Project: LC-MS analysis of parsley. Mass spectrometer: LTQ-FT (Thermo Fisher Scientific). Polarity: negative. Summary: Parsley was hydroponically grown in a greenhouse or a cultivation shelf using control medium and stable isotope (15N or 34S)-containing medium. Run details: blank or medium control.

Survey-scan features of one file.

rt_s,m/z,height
4478,280.9833,9.1e2
4478,544.9666,8.2e2
4481,581.5808,2.3e3
4481,526.1936,1.9e3
4481,1381.2022,1.4e3
4484,690.6236,1.3e3
4484,552.5026,1.1e3
4484,1104.9758,1.1e3
4484,442.0051,9.5e2
4487,581.5689,2.3e3
4487,649.9861,2.0e3
4487,480.4277,1.5e3
4487,552.4908,1.3e3
4487,594.9633,1.2e3
4487,409.2559,8.2e2
4497,581.6035,1.2e3
4500,526.1685,1.8e3
4500,581.5537,1.8e3
4500,649.9699,1.6e3
4500,301.1214,1.5e3
4500,613.8617,1.3e3
4500,480.4139,1.2e3
4510,492.3546,2.0e3
4510,649.9967,1.6e3
4517,303.2000,1.4e3
4520,337.2056,1.5e3
4523,1381.2395,1.1e3
4527,649.9850,1.7e3
4537,490.1301,1.4e3
4537,850.0155,8.0e2
4540,581.5973,1.8e3
4540,526.2077,1.7e3
4540,480.4553,1.2e3
4540,552.5182,9.4e2
4540,442.0180,8.3e2
4543,526.2162,1.3e3
4543,581.6151,1.1e3
4543,330.9802,1.1e3
4543,736.6892,1.1e3
4543,690.6481,9.6e2
4543,480.4648,8.2e2
4547,736.6691,1.3e3
4547,690.6345,1.0e3
4550,581.5887,1.8e3
4550,480.4398,1.2e3
4550,552.5049,9.6e2
4554,492.1270,1.3e3
4557,581.5692,9.9e2
4560,526.1788,8.8e2
4560,480.4314,8.4e2
4564,581.5805,1.6e3
4564,690.6212,1.1e3
4567,649.9954,1.6e3
4567,849.9967,8.5e2
4574,526.2145,1.3e3
4574,283.1918,8.8e2
4580,480.4493,1.3e3
4580,613.9040,1.2e3
4580,442.0148,8.6e2
4587,736.6766,1.1e3
4590,480.9706,3.2e3
4590,526.1853,1.0e3
4590,309.1711,1.0e3
4594,526.1975,1.9e3
4594,650.0090,1.8e3
4594,480.4412,1.3e3
4594,690.6341,1.1e3
4594,442.0073,1.0e3
4597,552.5149,9.5e2
4601,526.2053,1.7e3
4604,581.6013,1.7e3
4604,526.2118,1.6e3
4604,650.0227,1.5e3
4604,480.4547,1.2e3
4604,736.6891,1.1e3
4607,366.2652,1.0e3
4610,581.5468,8.7e2
4614,552.4968,9.2e2
4617,526.1836,1.8e3
4617,649.9850,1.7e3
4617,736.6473,1.2e3
4617,1381.1746,1.2e3
4617,613.8745,1.2e3
4617,849.9738,9.9e2
4620,581.5648,1.5e3
4620,526.1767,1.3e3
4620,480.4260,9.1e2
4624,307.1952,1.3e3
4627,581.5807,1.9e3
4627,526.1919,1.8e3
4627,442.0040,9.4e2
4631,649.9993,1.6e3
4634,690.6267,1.1e3
4634,552.5055,9.9e2
4637,1104.9869,1.0e3
4637,442.0090,8.2e2
4641,613.8889,1.2e3
4641,736.6624,1.1e3
4644,480.4323,1.3e3
4644,690.6144,1.1e3
